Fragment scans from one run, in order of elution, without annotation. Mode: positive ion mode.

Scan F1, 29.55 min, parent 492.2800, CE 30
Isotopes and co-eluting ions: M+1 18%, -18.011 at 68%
{"Mz": [88.112, 97.064, 59.060, 74.097, 101.926], "ab": [100, 89, 82, 80, 60]}

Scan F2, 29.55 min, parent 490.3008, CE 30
{"Mz": [88.112, 113.060, 300.142, 369.753, 174.803], "ab": [100, 80, 55, 46, 46]}

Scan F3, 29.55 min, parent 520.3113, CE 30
{"Mz": [88.112, 99.044, 59.061, 123.080, 90.035, 448.772], "ab": [100, 95, 82, 71, 68, 63]}

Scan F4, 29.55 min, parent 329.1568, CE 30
{"Mz": [329.154, 197.079, 70.000, 124.999, 215.146, 104.992, 66.906, 60.030], "ab": [100, 97, 87, 82, 80, 80, 73, 70]}

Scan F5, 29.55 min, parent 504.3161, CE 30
{"Mz": [88.112, 112.040, 226.044, 180.225], "ab": [100, 60, 58, 55]}

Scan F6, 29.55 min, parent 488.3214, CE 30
{"Mz": [59.060, 88.112, 142.044, 397.190], "ab": [100, 90, 56, 50]}

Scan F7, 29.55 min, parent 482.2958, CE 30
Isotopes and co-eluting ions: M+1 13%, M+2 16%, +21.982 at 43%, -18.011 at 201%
{"Mz": [85.087, 55.330, 93.839, 317.103, 108.933, 190.735, 137.642, 192.698, 127.261], "ab": [100, 97, 96, 95, 94, 92, 91, 88, 85]}

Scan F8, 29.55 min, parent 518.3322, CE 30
{"Mz": [76.951, 385.669, 103.024, 499.355], "ab": [100, 98, 93, 92]}

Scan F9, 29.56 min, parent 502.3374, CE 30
{"Mz": [88.112, 171.327, 137.755, 62.487, 414.974], "ab": [100, 72, 71, 67, 62]}

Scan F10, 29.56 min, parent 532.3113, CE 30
{"Mz": [88.112, 390.002, 508.795, 339.223], "ab": [100, 60, 57, 52]}

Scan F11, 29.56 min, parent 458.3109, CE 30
{"Mz": [88.112, 441.491, 452.952, 94.737], "ab": [100, 68, 62, 58]}

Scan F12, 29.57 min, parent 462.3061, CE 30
{"Mz": [88.112, 99.044, 74.096, 273.237, 378.412, 110.057, 207.207], "ab": [100, 67, 58, 45, 41, 41, 35]}

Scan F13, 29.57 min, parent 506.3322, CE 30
{"Mz": [88.112, 123.081, 266.442, 71.861, 256.579, 127.716, 151.824], "ab": [100, 70, 53, 52, 51, 50, 49]}

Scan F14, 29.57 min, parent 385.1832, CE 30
{"Mz": [88.112, 97.065, 203.226], "ab": [100, 95, 59]}

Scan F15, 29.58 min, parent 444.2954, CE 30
{"Mz": [88.112, 174.094, 202.171, 398.113], "ab": [100, 44, 44, 40]}

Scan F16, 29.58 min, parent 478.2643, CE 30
{"Mz": [97.065, 86.093, 283.876, 57.973, 165.915, 153.152], "ab": [100, 68, 62, 62, 61, 60]}

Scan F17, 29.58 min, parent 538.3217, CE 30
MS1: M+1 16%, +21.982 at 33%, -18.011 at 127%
{"Mz": [221.210, 309.214, 71.807, 173.236, 71.395, 69.165, 96.500], "ab": [100, 98, 97, 96, 91, 86, 79]}

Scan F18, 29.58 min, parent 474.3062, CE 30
{"Mz": [88.112, 76.999, 98.416], "ab": [100, 64, 49]}

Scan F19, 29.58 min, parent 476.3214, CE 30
{"Mz": [88.112, 99.044, 185.166, 195.105, 52.913], "ab": [100, 95, 74, 66, 61]}

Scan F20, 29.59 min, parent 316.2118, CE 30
{"Mz": [111.044, 316.214, 97.065, 88.112, 98.975, 165.995, 206.759, 106.875, 98.118], "ab": [100, 77, 77, 69, 68, 63, 61, 51, 50]}

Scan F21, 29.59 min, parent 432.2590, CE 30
{"Mz": [88.112, 101.060, 89.336, 70.742, 100.534, 60.591, 248.799], "ab": [100, 16, 15, 15, 15, 15, 14]}

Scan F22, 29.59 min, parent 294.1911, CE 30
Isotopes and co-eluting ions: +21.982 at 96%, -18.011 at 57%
{"Mz": [66.223, 157.729, 85.924], "ab": [100, 91, 90]}

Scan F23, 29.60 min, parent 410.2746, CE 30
{"Mz": [102.805, 267.947, 70.324, 142.855, 174.460, 55.887, 161.767, 229.695], "ab": [100, 81, 79, 77, 77, 76, 76, 76]}

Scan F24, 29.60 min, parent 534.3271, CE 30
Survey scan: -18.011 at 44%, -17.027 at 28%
{"Mz": [163.027, 199.122, 97.065, 158.957], "ab": [100, 83, 79, 76]}

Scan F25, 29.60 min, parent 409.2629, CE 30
{"Mz": [129.537, 71.996, 73.149, 62.756, 273.188, 73.112], "ab": [100, 96, 90, 89, 87, 74]}

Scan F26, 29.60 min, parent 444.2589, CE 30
{"Mz": [88.112, 389.854, 57.007, 355.056, 144.815, 54.997], "ab": [100, 39, 38, 37, 36, 34]}

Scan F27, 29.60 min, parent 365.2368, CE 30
{"Mz": [59.060, 68.067, 302.964], "ab": [100, 88, 88]}

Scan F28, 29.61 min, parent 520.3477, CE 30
{"Mz": [97.065, 88.112, 64.212, 123.081, 142.623, 103.202, 125.197], "ab": [100, 78, 71, 70, 65, 64, 63]}

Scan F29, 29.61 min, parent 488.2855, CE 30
{"Mz": [88.112, 366.922, 152.229, 225.308, 66.335, 265.521, 97.936, 125.472, 93.742, 89.441], "ab": [100, 55, 47, 43, 43, 41, 41, 41, 38, 36]}

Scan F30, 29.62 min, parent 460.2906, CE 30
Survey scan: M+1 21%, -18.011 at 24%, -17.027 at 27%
{"Mz": [88.112, 119.086, 123.081, 62.940, 364.010, 74.096], "ab": [100, 74, 46, 42, 39, 38]}

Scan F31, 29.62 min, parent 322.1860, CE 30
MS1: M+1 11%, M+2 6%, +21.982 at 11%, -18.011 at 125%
{"Mz": [57.034, 273.541, 248.402, 62.115, 102.806], "ab": [100, 88, 85, 73, 69]}

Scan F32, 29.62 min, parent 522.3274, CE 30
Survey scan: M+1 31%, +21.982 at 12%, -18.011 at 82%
{"Mz": [141.157, 390.929, 130.972, 473.461, 265.978, 162.149], "ab": [100, 95, 93, 92, 87, 87]}

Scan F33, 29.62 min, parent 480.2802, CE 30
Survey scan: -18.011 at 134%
{"Mz": [97.066, 54.044, 153.590, 100.517, 144.225], "ab": [100, 84, 80, 80, 77]}

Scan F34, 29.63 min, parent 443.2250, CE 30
{"Mz": [59.060, 71.944, 59.454, 209.276, 91.290, 108.313, 142.101], "ab": [100, 79, 77, 76, 75, 73, 73]}

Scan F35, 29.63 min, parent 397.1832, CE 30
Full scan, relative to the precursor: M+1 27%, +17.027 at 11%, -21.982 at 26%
{"Mz": [316.303, 66.692, 290.120, 191.768, 50.222, 52.600], "ab": [100, 88, 88, 85, 84, 82]}

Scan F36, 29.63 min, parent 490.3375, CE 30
{"Mz": [88.112, 59.060, 102.936, 97.064, 185.828], "ab": [100, 88, 57, 56, 56]}

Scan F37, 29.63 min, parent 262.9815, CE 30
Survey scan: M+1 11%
{"Mz": [104.992, 99.080, 158.006, 97.854], "ab": [100, 22, 20, 16]}

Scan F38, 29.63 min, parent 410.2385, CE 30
{"Mz": [97.065, 86.986, 356.216, 296.324], "ab": [100, 73, 71, 68]}

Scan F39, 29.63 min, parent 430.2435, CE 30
{"Mz": [88.112, 74.096, 54.045, 340.713], "ab": [100, 36, 34, 28]}

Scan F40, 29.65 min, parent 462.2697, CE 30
{"Mz": [88.112, 102.127, 101.060, 149.987, 99.044, 435.416], "ab": [100, 92, 74, 63, 62, 57]}

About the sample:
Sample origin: Caenorhabditis elegans
Acquired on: Thermo Orbitrap ID-X Tribrid
Genotype: wild type
Material: whole worms (day 1 adults)
Medium: NGM plates with OP50, 51 mM NaCl
Method: positive mode lipidomics, C18
Time: day 1 adult
Sample: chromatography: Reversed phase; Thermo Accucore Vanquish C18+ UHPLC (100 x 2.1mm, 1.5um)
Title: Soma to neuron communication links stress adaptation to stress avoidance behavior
